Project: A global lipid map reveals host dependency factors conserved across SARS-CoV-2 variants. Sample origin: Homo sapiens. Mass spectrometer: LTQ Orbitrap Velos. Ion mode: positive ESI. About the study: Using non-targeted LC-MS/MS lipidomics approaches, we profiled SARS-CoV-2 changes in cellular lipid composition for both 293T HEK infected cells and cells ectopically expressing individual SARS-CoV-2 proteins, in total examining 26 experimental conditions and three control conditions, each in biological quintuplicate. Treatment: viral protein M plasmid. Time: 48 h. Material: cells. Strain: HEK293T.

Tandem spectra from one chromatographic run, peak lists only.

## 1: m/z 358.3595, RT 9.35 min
|Peak m/z|INTENSITY (%)|
|---|---|
|106.0907|7|
|115.9875|10|
|130.1342|7|
|131.1082|6|
|145.1045|9|
|268.3036|30|
|269.1802|9|
|297.3436|100|
|339.3644|93|
|340.3947|47|

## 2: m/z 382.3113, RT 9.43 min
|Peak m/z|INTENSITY (%)|
|---|---|
|137.0837|2|
|149.1920|3|
|159.0661|3|
|173.1360|6|
|300.2583|100|
|301.3472|4|
|322.3805|4|
|347.4170|4|
|363.4171|14|
|365.4381|7|

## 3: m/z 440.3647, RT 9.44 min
|Peak m/z|INTENSITY (%)|
|---|---|
|177.1239|10|
|249.0894|11|
|341.9064|10|
|349.3562|8|
|380.3342|15|
|382.3878|14|
|421.6618|24|
|422.3875|100|
|423.4496|59|
|424.4371|9|

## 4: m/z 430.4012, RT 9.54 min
|Peak m/z|INTENSITY (%)|
|---|---|
|202.1615|5|
|310.3439|5|
|338.2943|5|
|342.1339|12|
|343.0618|4|
|370.2128|14|
|372.3998|100|
|382.0332|6|
|412.1750|29|
|413.4456|12|

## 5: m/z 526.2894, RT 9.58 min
|Peak m/z|INTENSITY (%)|
|---|---|
|167.9802|24|
|184.0749|3|
|185.9906|2|
|465.2364|100|
|483.2460|5|
|526.2895|89|

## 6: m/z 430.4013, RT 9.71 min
|Peak m/z|INTENSITY (%)|
|---|---|
|185.2115|42|
|295.3423|32|
|320.9676|36|
|342.2540|87|
|344.9955|65|
|349.2338|38|
|370.3723|100|
|372.3514|80|
|388.4363|32|
|412.4424|69|

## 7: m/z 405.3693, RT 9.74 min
|Peak m/z|INTENSITY (%)|
|---|---|
|177.1594|74|
|195.1722|100|
|271.1537|41|
|285.3263|42|
|323.0454|82|
|327.1809|46|
|343.0698|31|
|369.3271|50|
|387.4136|61|
|388.3421|29|

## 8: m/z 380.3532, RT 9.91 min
|Peak m/z|INTENSITY (%)|
|---|---|
|105.9739|9|
|116.1002|94|
|127.1058|18|
|163.0732|18|
|200.2458|100|
|288.3532|11|
|320.0928|24|
|323.2997|81|
|348.2113|10|
|362.3749|86|

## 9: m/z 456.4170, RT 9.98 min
|Peak m/z|INTENSITY (%)|
|---|---|
|258.1404|5|
|313.3221|8|
|316.3280|7|
|371.3161|18|
|372.2700|4|
|374.3362|9|
|394.3654|6|
|398.4379|100|
|439.4563|16|
|440.9006|8|

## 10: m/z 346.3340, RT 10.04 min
|Peak m/z|INTENSITY (%)|
|---|---|
|81.1167|5|
|97.0799|7|
|121.1109|11|
|135.0849|10|
|253.2902|11|
|254.2994|43|
|271.2766|30|
|272.2791|100|
|290.2679|14|
|328.3277|9|

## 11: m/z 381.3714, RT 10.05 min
|Peak m/z|INTENSITY (%)|
|---|---|
|135.0781|100|
|248.8072|94|
|289.7824|99|

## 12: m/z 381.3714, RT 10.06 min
|Peak m/z|INTENSITY (%)|
|---|---|
|208.0831|3|
|212.2419|3|
|279.2178|3|
|289.2725|3|
|296.8842|4|
|310.3031|2|
|321.3337|6|
|346.3256|38|
|363.3156|19|
|364.3208|100|

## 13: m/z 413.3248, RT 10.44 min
|Peak m/z|INTENSITY (%)|
|---|---|
|235.1340|36|
|255.1945|57|
|269.3330|40|
|283.0891|27|
|301.1987|41|
|313.0197|66|
|338.4190|25|
|353.3627|100|
|355.2406|32|
|395.4719|96|

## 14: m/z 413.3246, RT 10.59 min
|Peak m/z|INTENSITY (%)|
|---|---|
|269.2137|56|
|301.2897|49|
|329.3286|36|
|331.0846|45|
|339.2488|33|
|341.1907|38|
|345.0005|37|
|355.3807|76|
|385.3421|94|
|396.3706|100|

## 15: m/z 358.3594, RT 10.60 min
|Peak m/z|INTENSITY (%)|
|---|---|
|130.1641|5|
|145.1604|8|
|168.1513|3|
|268.3318|20|
|296.3257|4|
|313.3844|4|
|323.3924|3|
|338.3560|5|
|339.3493|100|
|340.4218|44|

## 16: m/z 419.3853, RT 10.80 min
|Peak m/z|INTENSITY (%)|
|---|---|
|149.0572|53|
|195.1219|78|
|275.1954|98|
|285.2188|50|
|293.1796|52|
|303.1432|77|
|337.1671|37|
|375.2912|62|
|402.3206|100|
|410.8875|37|

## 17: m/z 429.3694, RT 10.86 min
|Peak m/z|INTENSITY (%)|
|---|---|
|247.2028|7|
|311.3105|100|
|312.3579|15|
|329.3265|11|
|341.0971|30|
|347.1401|9|
|371.1252|9|
|397.4197|7|
|411.5047|21|
|412.4131|12|

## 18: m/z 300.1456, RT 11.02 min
|Peak m/z|INTENSITY (%)|
|---|---|
|117.1156|5|
|197.1270|8|
|215.2452|4|
|240.2716|5|
|242.1193|8|
|263.0463|7|
|268.3111|100|
|273.3366|6|
|281.2827|9|
|283.2520|54|

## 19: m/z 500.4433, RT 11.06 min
|Peak m/z|INTENSITY (%)|
|---|---|
|357.3145|27|
|360.7128|17|
|415.2434|33|
|419.0966|14|
|432.8758|12|
|440.3824|15|
|441.2272|32|
|442.4711|100|
|482.5249|28|
|483.4021|81|

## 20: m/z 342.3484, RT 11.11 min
|Peak m/z|INTENSITY (%)|
|---|---|
|123.9289|71|
|132.1249|100|
|193.9914|88|
|209.8750|80|
|231.2605|85|
|288.9367|74|
|323.6795|83|
|337.0536|78|

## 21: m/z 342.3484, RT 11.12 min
|Peak m/z|INTENSITY (%)|
|---|---|
|97.1329|14|
|98.0862|13|
|103.0938|13|
|132.1570|16|
|257.2095|14|
|278.3449|13|
|300.3445|100|
|307.2404|31|
|310.6611|20|
|314.3112|16|

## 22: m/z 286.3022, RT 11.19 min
|Peak m/z|INTENSITY (%)|
|---|---|
|132.1034|4|
|173.1645|10|
|193.0187|16|
|223.2357|9|
|241.1335|100|
|254.2477|5|
|267.2217|29|

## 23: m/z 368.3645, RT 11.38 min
|Peak m/z|INTENSITY (%)|
|---|---|
|207.1946|9|
|251.0949|10|
|269.1545|56|
|309.3093|37|
|324.3730|22|
|327.0560|42|
|338.7269|17|
|339.3370|13|
|350.2498|100|
|351.2742|23|

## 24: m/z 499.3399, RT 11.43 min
|Peak m/z|INTENSITY (%)|
|---|---|
|173.0634|44|
|175.1571|43|
|295.2115|44|
|328.8087|46|
|350.9709|46|
|416.9914|42|
|441.1441|39|
|480.4167|40|
|481.2928|100|
|482.3526|36|

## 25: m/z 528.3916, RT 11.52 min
|Peak m/z|INTENSITY (%)|
|---|---|
|129.1296|84|
|133.0866|74|
|169.1593|64|
|273.0424|81|
|300.8936|67|
|303.1094|73|
|319.0567|100|
|336.2324|74|
|346.1092|81|
|389.4785|68|

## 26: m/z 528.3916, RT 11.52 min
|Peak m/z|INTENSITY (%)|
|---|---|
|295.3002|17|
|378.8908|17|
|393.8051|27|
|441.5204|30|
|470.4992|37|
|509.7003|21|
|510.5790|52|
|511.5732|42|
|518.8083|33|
|519.5946|100|

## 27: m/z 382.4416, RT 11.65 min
|Peak m/z|INTENSITY (%)|
|---|---|
|116.1072|5|
|327.0791|1|
|382.4400|100|

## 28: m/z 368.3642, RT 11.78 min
|Peak m/z|INTENSITY (%)|
|---|---|
|124.0487|22|
|134.0894|18|
|259.0125|17|
|286.3094|19|
|287.0586|31|
|307.9536|68|
|309.3333|100|
|310.2855|16|
|327.1861|24|
|360.2902|49|

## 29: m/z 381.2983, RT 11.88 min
|Peak m/z|INTENSITY (%)|
|---|---|
|380.2797|2|
|380.3122|2|
|380.3509|100|
|381.2279|1|
|381.2608|1|
|381.3001|46|
|381.3554|25|

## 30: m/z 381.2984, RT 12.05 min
|Peak m/z|INTENSITY (%)|
|---|---|
|380.3511|100|
|380.3868|1|
|380.4416|1|
|381.3020|16|
|381.3537|28|

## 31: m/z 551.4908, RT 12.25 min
|Peak m/z|INTENSITY (%)|
|---|---|
|94.0655|12|
|206.0908|7|
|257.9868|7|
|277.1374|7|
|293.2592|100|
|294.9964|7|
|324.0433|7|
|484.0693|7|
|501.0792|7|
|505.4886|7|

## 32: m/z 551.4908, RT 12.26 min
|Peak m/z|INTENSITY (%)|
|---|---|
|475.4751|22|
|493.4666|100|

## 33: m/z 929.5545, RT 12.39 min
|Peak m/z|INTENSITY (%)|
|---|---|
|669.6177|75|
|783.6119|22|
|805.0162|24|
|843.6895|20|
|847.6614|23|
|849.7129|20|
|866.5618|17|
|869.6407|62|
|871.9536|32|
|911.7743|100|

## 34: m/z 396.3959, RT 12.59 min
|Peak m/z|INTENSITY (%)|
|---|---|
|116.8803|66|
|131.9372|59|
|142.0616|66|
|219.0559|70|
|236.1488|64|
|295.0077|68|
|324.0291|100|
|353.4010|73|
|354.1942|64|
|377.0311|69|

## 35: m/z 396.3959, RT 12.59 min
|Peak m/z|INTENSITY (%)|
|---|---|
|140.0960|7|
|144.1603|6|
|179.1893|6|
|209.2124|10|
|250.2533|6|
|336.3507|100|
|338.8010|12|
|351.3823|12|
|364.3727|11|
|378.4028|77|

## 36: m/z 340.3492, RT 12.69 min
|Peak m/z|INTENSITY (%)|
|---|---|
|158.1181|29|
|256.2640|37|
|257.2679|100|
|258.2703|34|

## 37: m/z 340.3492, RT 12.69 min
|Peak m/z|INTENSITY (%)|
|---|---|
|158.1856|4|
|256.2802|32|
|257.2611|100|
|258.2887|33|
|322.2913|6|

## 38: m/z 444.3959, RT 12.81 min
|Peak m/z|INTENSITY (%)|
|---|---|
|124.0483|84|
|171.1160|82|
|224.8501|91|
|231.2585|81|
|232.0676|81|
|269.8940|79|
|302.3747|89|
|336.9889|90|
|340.3586|100|
|370.9061|83|

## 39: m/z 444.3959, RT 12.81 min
|Peak m/z|INTENSITY (%)|
|---|---|
|159.0145|12|
|205.1900|14|
|327.3023|17|
|356.8246|22|
|361.4226|11|
|367.2471|10|
|385.0314|13|
|426.4924|56|
|427.4150|100|
|435.4402|10|

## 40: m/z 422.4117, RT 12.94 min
|Peak m/z|INTENSITY (%)|
|---|---|
|304.9168|25|
|308.3061|29|
|340.1850|48|
|341.0955|100|
|361.9450|46|
|377.4592|23|
|386.3297|37|
|404.4128|76|
|405.3783|53|
|413.7260|31|

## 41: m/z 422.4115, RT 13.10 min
|Peak m/z|INTENSITY (%)|
|---|---|
|138.1032|29|
|155.0722|20|
|340.3958|26|
|348.3353|33|
|362.1115|87|
|364.3861|51|
|381.1811|21|
|404.4276|100|
|405.4620|58|
|408.1216|23|

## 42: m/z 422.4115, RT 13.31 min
|Peak m/z|INTENSITY (%)|
|---|---|
|155.1765|33|
|195.2018|36|
|202.2586|30|
|317.2870|38|
|326.8163|25|
|337.3905|22|
|349.3579|27|
|365.4156|47|
|366.3259|23|
|405.4043|100|

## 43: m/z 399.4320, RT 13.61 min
|Peak m/z|INTENSITY (%)|
|---|---|
|101.0964|21|
|109.9092|19|
|113.0565|20|
|128.0609|19|
|199.0739|57|
|213.0551|36|
|256.8880|17|
|338.3418|55|
|339.3470|100|

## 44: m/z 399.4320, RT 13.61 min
|Peak m/z|INTENSITY (%)|
|---|---|
|88.0749|2|
|129.0869|6|
|150.1520|3|
|199.1469|14|
|255.2906|17|
|272.3258|5|
|299.1677|100|
|314.3457|4|
|381.2782|17|
|382.3170|6|

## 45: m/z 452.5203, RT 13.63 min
|Peak m/z|INTENSITY (%)|
|---|---|
|285.3081|13|
|369.2559|9|
|371.0738|24|
|393.3669|7|
|396.2691|13|
|407.0841|10|
|413.9274|13|
|434.4832|44|
|435.3789|100|
|436.3025|9|

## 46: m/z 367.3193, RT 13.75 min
|Peak m/z|INTENSITY (%)|
|---|---|
|281.3290|13|
|282.2959|15|
|291.2702|10|
|292.9584|25|
|295.2507|21|
|307.2729|29|
|309.1699|11|
|335.2019|9|
|349.3162|100|
|350.2657|9|

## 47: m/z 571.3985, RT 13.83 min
|Peak m/z|INTENSITY (%)|
|---|---|
|243.2351|42|
|272.3355|85|
|372.3684|35|
|436.9125|60|
|510.4591|35|
|513.3920|68|
|553.5497|98|
|554.4655|100|
|562.3922|52|
|563.1520|52|

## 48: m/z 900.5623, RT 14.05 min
|Peak m/z|INTENSITY (%)|
|---|---|
|534.5311|18|
|618.6143|18|
|640.5034|21|
|818.4965|15|
|840.5996|100|
|841.5597|19|
|842.5580|51|
|843.7114|17|
|882.6765|33|
|883.7566|46|

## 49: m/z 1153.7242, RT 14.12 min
|Peak m/z|INTENSITY (%)|
|---|---|
|589.8838|65|
|676.5997|51|
|767.8682|68|
|769.0195|57|
|791.6251|100|
|1048.3965|52|
|1068.8051|83|
|1093.5632|70|
|1096.2708|83|
|1111.1986|45|

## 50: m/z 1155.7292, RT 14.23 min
|Peak m/z|INTENSITY (%)|
|---|---|
|535.2151|45|
|587.4226|43|
|827.5059|100|
|1019.7417|54|
|1087.1855|48|
|1096.7231|59|
|1097.3362|77|
|1136.1682|63|
|1137.0552|47|
|1137.8235|63|

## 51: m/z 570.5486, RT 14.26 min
|Peak m/z|INTENSITY (%)|
|---|---|
|121.1214|11|
|123.1442|11|
|135.1283|21|
|149.1309|12|
|151.1684|10|
|225.1601|100|
|328.4006|25|
|371.2986|11|
|552.3906|17|
|553.5634|43|

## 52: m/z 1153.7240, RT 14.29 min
|Peak m/z|INTENSITY (%)|
|---|---|
|792.6551|29|
|825.3044|44|
|826.5364|27|
|846.7490|31|
|993.7960|23|
|1032.3989|21|
|1106.1434|32|
|1121.6211|21|
|1135.9884|100|
|1144.2998|33|

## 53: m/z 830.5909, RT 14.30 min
|Peak m/z|INTENSITY (%)|
|---|---|
|184.0586|45|
|423.2533|58|
|547.7253|46|
|548.4514|77|
|570.4127|66|
|571.6824|100|
|645.6359|71|
|743.5222|82|
|771.5821|70|
|813.2446|89|

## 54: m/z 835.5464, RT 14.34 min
|Peak m/z|INTENSITY (%)|
|---|---|
|95.0856|3|
|120.9663|10|
|168.0271|25|
|225.2230|2|
|266.0043|100|
|272.2970|3|
|570.5485|27|
|592.5318|5|

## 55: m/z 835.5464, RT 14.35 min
|Peak m/z|INTENSITY (%)|
|---|---|
|265.9352|100|
|570.5063|47|
|592.4712|6|
|690.4827|21|
|737.4910|12|

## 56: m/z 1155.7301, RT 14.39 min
|Peak m/z|INTENSITY (%)|
|---|---|
|605.7377|62|
|827.6285|75|
|899.9005|77|
|994.0101|59|
|1009.3180|65|
|1095.6801|56|
|1097.4651|100|
|1111.4415|62|
|1124.0216|61|
|1139.1698|62|

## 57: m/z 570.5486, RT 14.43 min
|Peak m/z|INTENSITY (%)|
|---|---|
|121.0401|6|
|135.0668|7|
|149.0466|5|
|225.1582|51|
|271.2049|6|
|272.2841|100|
|328.3792|10|
|496.4782|10|
|553.4909|9|
|570.5464|7|

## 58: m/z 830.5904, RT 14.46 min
|Peak m/z|INTENSITY (%)|
|---|---|
|266.1105|64|
|282.9688|73|
|565.6538|52|
|571.5580|69|
|747.1672|43|
|771.8835|72|
|772.5643|100|
|798.9222|72|
|811.5488|59|
|812.6899|69|

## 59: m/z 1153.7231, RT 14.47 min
|Peak m/z|INTENSITY (%)|
|---|---|
|797.5276|40|
|850.0657|68|
|879.6224|36|
|967.6939|34|
|1027.2994|37|
|1038.7865|33|
|1071.4385|37|
|1092.7340|57|
|1093.6416|100|
|1110.6338|52|

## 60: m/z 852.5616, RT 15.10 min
|Peak m/z|INTENSITY (%)|
|---|---|
|184.0739|77|
|268.9784|6|
|286.9911|100|
|305.2223|6|
|324.0301|5|
|523.1332|6|
|550.8641|5|
|673.6082|6|
|691.4299|8|
|711.6180|6|

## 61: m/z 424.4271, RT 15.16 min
|Peak m/z|INTENSITY (%)|
|---|---|
|123.1607|6|
|270.7535|5|
|290.2847|6|
|294.2925|10|
|350.3070|6|
|352.8552|7|
|366.3688|10|
|371.3911|7|
|406.1831|33|
|407.4091|100|

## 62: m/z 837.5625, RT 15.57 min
|Peak m/z|INTENSITY (%)|
|---|---|
|463.3237|17|
|534.4062|15|
|571.5565|11|
|577.5740|14|
|629.4108|10|
|651.7057|25|
|652.6213|100|
|777.5717|25|
|780.1544|11|
|820.6141|17|

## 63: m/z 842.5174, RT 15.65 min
|Peak m/z|INTENSITY (%)|
|---|---|
|265.9789|100|
|287.1317|4|
|577.5388|50|
|586.2535|3|
|599.5546|4|
|697.4600|24|
|744.5429|12|

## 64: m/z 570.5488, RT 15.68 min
|Peak m/z|INTENSITY (%)|
|---|---|
|121.0571|4|
|123.1575|6|
|135.0697|10|
|137.1224|5|
|149.0953|6|
|225.1723|49|
|254.2996|23|
|272.3311|100|
|328.3925|12|
|496.5383|11|

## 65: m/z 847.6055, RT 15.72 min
|Peak m/z|INTENSITY (%)|
|---|---|
|222.0260|46|
|282.9438|100|
|459.3351|70|
|509.2609|71|
|575.5311|34|
|587.6261|55|
|735.5966|61|
|765.4622|95|
|787.9109|38|
|788.7894|43|

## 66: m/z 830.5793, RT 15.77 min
|Peak m/z|INTENSITY (%)|
|---|---|
|283.1121|12|
|570.6897|32|
|571.6525|15|
|588.4564|12|
|645.6427|34|
|743.4929|100|
|744.6383|17|
|745.6627|39|
|770.6459|11|
|812.6450|31|

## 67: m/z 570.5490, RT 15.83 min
|Peak m/z|INTENSITY (%)|
|---|---|
|123.0768|5|
|135.0894|10|
|137.0409|5|
|149.1289|6|
|151.1157|5|
|207.2558|4|
|225.1259|45|
|254.1588|20|
|272.2350|100|
|328.3672|15|

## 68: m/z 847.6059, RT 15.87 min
|Peak m/z|INTENSITY (%)|
|---|---|
|110.1311|5|
|120.9666|15|
|222.0143|100|
|223.0182|8|
|283.0201|21|
|284.0232|8|
|570.1024|5|
|597.4164|5|
|648.5052|18|
|680.1572|5|

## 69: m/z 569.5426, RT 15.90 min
|Peak m/z|INTENSITY (%)|
|---|---|
|121.1645|8|
|123.0497|5|
|135.0385|14|
|149.1757|8|
|151.1239|5|
|225.1823|44|
|253.2864|24|
|271.3237|100|
|327.3683|8|
|495.6065|13|

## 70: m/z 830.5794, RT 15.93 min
|Peak m/z|INTENSITY (%)|
|---|---|
|266.2159|19|
|434.3350|14|
|475.4223|13|
|569.4182|14|
|570.6894|52|
|631.6436|16|
|743.6218|77|
|771.6842|23|
|772.6360|100|
|812.7467|68|

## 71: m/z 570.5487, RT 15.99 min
|Peak m/z|INTENSITY (%)|
|---|---|
|123.0778|8|
|135.0483|14|
|225.1529|46|
|226.1523|17|
|254.2926|20|
|255.2390|8|
|272.2595|100|
|273.2802|46|
|328.3206|13|
|497.5771|7|

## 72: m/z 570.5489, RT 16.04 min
|Peak m/z|INTENSITY (%)|
|---|---|
|123.1247|6|
|135.1474|11|
|137.0694|5|
|149.0502|6|
|207.2232|5|
|225.1626|48|
|254.2634|22|
|272.2834|100|
|328.3300|11|
|496.5525|11|

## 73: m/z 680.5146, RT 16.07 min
|Peak m/z|INTENSITY (%)|
|---|---|
|184.0739|100|
|185.0776|30|
|186.0782|13|

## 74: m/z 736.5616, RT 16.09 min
|Peak m/z|INTENSITY (%)|
|---|---|
|184.1372|4|
|311.3081|3|
|450.4692|2|
|581.4104|2|
|595.4904|100|
|678.5563|17|
|718.6039|12|
|719.5217|4|

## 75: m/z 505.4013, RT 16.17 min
|Peak m/z|INTENSITY (%)|
|---|---|
|329.3667|36|
|338.3046|54|
|370.7177|40|
|430.7132|40|
|447.4246|38|
|462.5284|43|
|476.3200|40|
|487.7287|100|
|488.5166|94|
|497.2627|72|

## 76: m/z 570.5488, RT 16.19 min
|Peak m/z|INTENSITY (%)|
|---|---|
|121.0423|4|
|123.1499|5|
|135.0929|9|
|137.1830|4|
|149.1594|6|
|207.2266|7|
|225.1941|47|
|254.3194|23|
|272.3330|100|
|328.3670|13|

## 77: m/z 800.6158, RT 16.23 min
|Peak m/z|INTENSITY (%)|
|---|---|
|146.9821|43|
|184.0738|31|
|459.2473|19|
|460.2506|35|
|461.2544|27|
|595.4796|15|
|617.4537|100|
|712.4890|66|
|713.4948|66|
|741.4438|16|

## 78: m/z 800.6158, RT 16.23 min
|Peak m/z|INTENSITY (%)|
|---|---|
|459.3706|18|
|460.2665|27|
|461.2787|26|
|570.6109|5|
|617.5684|11|
|712.5367|60|
|713.5440|31|
|740.4322|18|
|741.5057|100|
|781.5557|8|

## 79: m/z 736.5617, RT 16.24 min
|Peak m/z|INTENSITY (%)|
|---|---|
|184.0858|76|
|311.2977|5|
|595.5939|93|
|663.6366|6|
|676.4839|7|
|677.6211|12|
|678.5843|20|
|693.3683|5|
|718.5803|100|
|719.6034|36|

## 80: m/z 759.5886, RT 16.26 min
|Peak m/z|INTENSITY (%)|
|---|---|
|184.0943|21|
|341.0920|55|
|399.4783|100|
|447.2828|18|
|575.6208|27|
|618.7780|22|
|700.6418|16|
|741.7224|21|
|746.3949|15|
|753.0727|15|

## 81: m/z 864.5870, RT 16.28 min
|Peak m/z|INTENSITY (%)|
|---|---|
|258.1032|54|
|281.2931|11|
|324.2769|12|
|606.2899|9|
|607.5573|100|
|762.1179|11|
|763.4853|40|
|803.6727|14|
|804.5662|29|
|847.7195|10|

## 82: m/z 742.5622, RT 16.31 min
|Peak m/z|INTENSITY (%)|
|---|---|
|184.0594|70|
|535.6503|10|
|559.4543|7|
|570.5889|21|
|601.3452|11|
|606.6078|11|
|618.5839|10|
|666.5361|14|
|683.4395|100|
|724.3419|13|

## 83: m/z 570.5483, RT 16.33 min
|Peak m/z|INTENSITY (%)|
|---|---|
|123.1121|7|
|125.1453|2|
|137.1541|4|
|149.0892|10|
|207.2334|6|
|225.2291|53|
|271.2172|5|
|272.3240|100|
|328.3861|16|
|496.5820|11|

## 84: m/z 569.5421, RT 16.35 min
|Peak m/z|INTENSITY (%)|
|---|---|
|121.0223|5|
|123.0879|5|
|135.1444|11|
|137.1400|7|
|149.1635|5|
|171.2234|6|
|225.2227|36|
|271.3329|100|
|327.3707|12|
|495.7026|13|

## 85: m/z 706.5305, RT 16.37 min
|Peak m/z|INTENSITY (%)|
|---|---|
|184.0501|2|
|184.0739|100|
|185.0775|26|
|186.0783|11|

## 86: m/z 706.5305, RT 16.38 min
|Peak m/z|INTENSITY (%)|
|---|---|
|184.0070|100|
|185.0083|33|
|186.0108|15|

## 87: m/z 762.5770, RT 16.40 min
|Peak m/z|INTENSITY (%)|
|---|---|
|184.0272|58|
|194.9826|15|
|450.3461|18|
|522.4750|25|
|563.7127|36|
|576.5533|20|
|577.6970|41|
|621.6599|100|
|704.6854|92|
|744.6009|22|

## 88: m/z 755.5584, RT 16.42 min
|Peak m/z|INTENSITY (%)|
|---|---|
|95.0856|4|
|109.1008|3|
|121.1015|2|
|184.0742|100|
|185.0776|12|
|207.0533|6|
|222.0144|4|
|225.2217|4|
|570.5497|48|
|638.7719|2|

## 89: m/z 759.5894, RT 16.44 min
|Peak m/z|INTENSITY (%)|
|---|---|
|399.4764|100|
|433.3586|85|
|446.7601|47|
|447.4127|70|
|574.4612|43|
|618.6244|35|
|700.6275|95|
|701.6427|62|
|716.5735|33|
|750.5449|62|

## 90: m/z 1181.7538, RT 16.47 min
|Peak m/z|INTENSITY (%)|
|---|---|
|485.3371|54|
|548.3976|100|
|726.8253|53|
|843.8717|49|
|890.7416|56|
|894.6320|77|
|912.9060|56|
|1150.7324|88|
|1163.3470|85|
|1165.1150|94|

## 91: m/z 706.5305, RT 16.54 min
|Peak m/z|INTENSITY (%)|
|---|---|
|184.0535|3|
|184.0739|100|
|185.0775|29|
|186.0783|11|

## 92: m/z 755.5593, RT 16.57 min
|Peak m/z|INTENSITY (%)|
|---|---|
|120.9665|7|
|184.0737|100|
|185.0783|12|
|207.0535|3|
|222.0144|39|
|223.0172|6|
|225.2219|2|
|272.2992|4|
|281.9232|2|
|570.5484|36|

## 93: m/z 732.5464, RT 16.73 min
|Peak m/z|INTENSITY (%)|
|---|---|
|184.0161|100|
|185.0040|30|
|185.9977|11|

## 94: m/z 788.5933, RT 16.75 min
|Peak m/z|INTENSITY (%)|
|---|---|
|184.0772|30|
|577.6392|10|
|603.5267|52|
|605.5939|10|
|647.6814|32|
|728.6125|11|
|729.5203|22|
|730.6245|100|
|770.6271|24|
|771.7083|20|

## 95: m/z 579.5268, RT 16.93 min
|Peak m/z|INTENSITY (%)|
|---|---|
|135.0499|18|
|239.2113|43|
|240.2094|39|
|247.2147|24|
|248.2359|23|
|265.2573|90|
|266.2689|100|
|267.2666|26|
|322.3010|27|
|504.5532|19|

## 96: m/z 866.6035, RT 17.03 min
|Peak m/z|INTENSITY (%)|
|---|---|
|258.0884|74|
|261.9294|16|
|271.1258|15|
|477.4783|11|
|566.2311|10|
|608.9429|25|
|609.6116|100|
|730.6787|10|
|765.7296|22|
|804.9602|20|

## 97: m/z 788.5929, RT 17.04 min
|Peak m/z|INTENSITY (%)|
|---|---|
|184.0710|24|
|574.6498|3|
|577.6158|4|
|603.6763|23|
|647.6360|24|
|717.6920|9|
|730.5704|100|
|769.9747|4|
|770.7631|11|
|771.5432|8|

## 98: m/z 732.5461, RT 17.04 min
|Peak m/z|INTENSITY (%)|
|---|---|
|184.0644|100|
|185.0483|27|
|186.0476|11|

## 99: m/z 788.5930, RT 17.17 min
|Peak m/z|INTENSITY (%)|
|---|---|
|184.0302|8|
|210.8520|4|
|601.5984|3|
|603.5172|100|
|647.5701|23|
|730.5728|20|
|771.7432|3|
|774.3866|4|

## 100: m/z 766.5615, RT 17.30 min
|Peak m/z|INTENSITY (%)|
|---|---|
|133.0866|36|
|184.0740|100|
|247.2068|16|
|283.2673|7|
|291.2323|18|
|324.0524|6|
|326.1586|6|
|433.9240|6|
|474.8356|7|
|635.9621|7|

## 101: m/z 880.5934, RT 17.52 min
|Peak m/z|INTENSITY (%)|
|---|---|
|524.8450|3|
|624.3294|4|
|740.7427|6|
|772.7971|3|
|793.5388|100|
|820.6397|20|
|821.7399|11|
|822.6768|8|
|862.8874|9|
|863.6696|4|

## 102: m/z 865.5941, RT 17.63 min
|Peak m/z|INTENSITY (%)|
|---|---|
|579.6426|34|
|582.3342|13|
|583.3528|18|
|680.5360|100|
|764.5742|26|
|780.6304|18|
|783.6252|13|
|807.7085|16|
|823.9172|13|
|847.7106|27|

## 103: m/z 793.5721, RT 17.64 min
|Peak m/z|INTENSITY (%)|
|---|---|
|184.1178|27|
|501.2657|14|
|509.2861|35|
|510.3027|15|
|652.6285|20|
|706.5455|20|
|733.5330|17|
|747.5449|17|
|775.7219|21|
|793.5748|100|

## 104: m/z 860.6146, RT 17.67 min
|Peak m/z|INTENSITY (%)|
|---|---|
|95.0857|2|
|110.0218|3|
|120.9665|15|
|207.9988|100|
|283.0198|16|
|577.5204|2|
|595.4728|2|
|603.5364|4|
|653.5521|19|
|675.5342|19|

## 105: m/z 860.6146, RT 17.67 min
|Peak m/z|INTENSITY (%)|
|---|---|
|207.8959|36|
|258.0634|16|
|283.0077|14|
|603.5071|36|
|653.6046|48|
|674.5095|20|
|675.5641|100|
|762.5418|19|
|773.5130|73|
|778.5922|11|

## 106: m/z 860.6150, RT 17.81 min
|Peak m/z|INTENSITY (%)|
|---|---|
|207.9430|31|
|258.1344|38|
|603.5707|91|
|674.5887|37|
|675.6246|100|
|759.5218|31|
|772.4180|27|
|773.5220|70|
|778.6212|44|
|801.6248|50|

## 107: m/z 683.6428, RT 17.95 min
|Peak m/z|INTENSITY (%)|
|---|---|
|268.2905|3|
|369.3698|100|
|369.9958|58|
|665.5795|15|

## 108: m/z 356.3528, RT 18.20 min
|Peak m/z|INTENSITY (%)|
|---|---|
|89.1270|48|
|103.1176|24|
|118.1063|42|
|165.1076|20|
|249.2531|100|
|259.2234|31|
|320.2213|85|

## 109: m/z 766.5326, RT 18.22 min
|Peak m/z|INTENSITY (%)|
|---|---|
|146.9821|73|
|184.0737|100|
|339.2882|6|
|340.2932|9|
|341.2970|6|
|561.4882|28|
|583.4706|62|
|625.5115|23|
|707.4641|15|
|766.5427|7|

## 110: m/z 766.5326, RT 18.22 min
|Peak m/z|INTENSITY (%)|
|---|---|
|184.0280|8|
|583.5321|21|
|623.6010|9|
|624.5858|14|
|625.5438|100|
|681.5647|3|
|707.4596|93|
|708.2694|2|
|749.4014|8|

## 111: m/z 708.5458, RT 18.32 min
|Peak m/z|INTENSITY (%)|
|---|---|
|184.0739|100|
|185.0775|28|
|186.0782|11|

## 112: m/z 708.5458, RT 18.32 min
|Peak m/z|INTENSITY (%)|
|---|---|
|184.0398|100|
|185.0642|30|
|186.0520|11|

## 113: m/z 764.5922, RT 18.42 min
|Peak m/z|INTENSITY (%)|
|---|---|
|184.0629|22|
|339.3673|4|
|524.3110|4|
|579.5882|9|
|623.5634|100|
|705.5281|5|
|706.5972|57|
|721.5670|4|
|734.6339|3|
|746.7079|26|

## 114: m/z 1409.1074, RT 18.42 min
|Peak m/z|INTENSITY (%)|
|---|---|
|685.6309|3|
|703.5635|73|
|704.6282|3|
|705.9547|10|
|706.5806|88|
|717.6808|3|
|720.5714|10|
|887.9572|4|
|889.0288|23|
|889.6604|100|

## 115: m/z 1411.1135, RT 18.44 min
|Peak m/z|INTENSITY (%)|
|---|---|
|703.7275|42|
|704.7004|48|
|705.7342|34|
|706.6845|48|
|707.6643|70|
|708.6577|44|
|720.9619|7|
|889.6212|60|
|890.7338|100|
|891.7009|71|

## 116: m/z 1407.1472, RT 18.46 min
|Peak m/z|INTENSITY (%)|
|---|---|
|685.6106|4|
|686.6948|2|
|703.5570|100|
|704.6123|80|
|717.6486|4|
|718.6995|3|
|885.6171|8|
|886.6604|61|
|887.6531|60|

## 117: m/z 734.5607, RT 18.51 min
|Peak m/z|INTENSITY (%)|
|---|---|
|183.9959|100|
|185.0350|25|
|185.9953|11|

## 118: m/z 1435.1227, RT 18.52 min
|Peak m/z|INTENSITY (%)|
|---|---|
|703.5618|55|
|717.6938|3|
|728.5403|3|
|729.5497|3|
|732.5618|75|
|746.5644|7|
|915.5458|100|
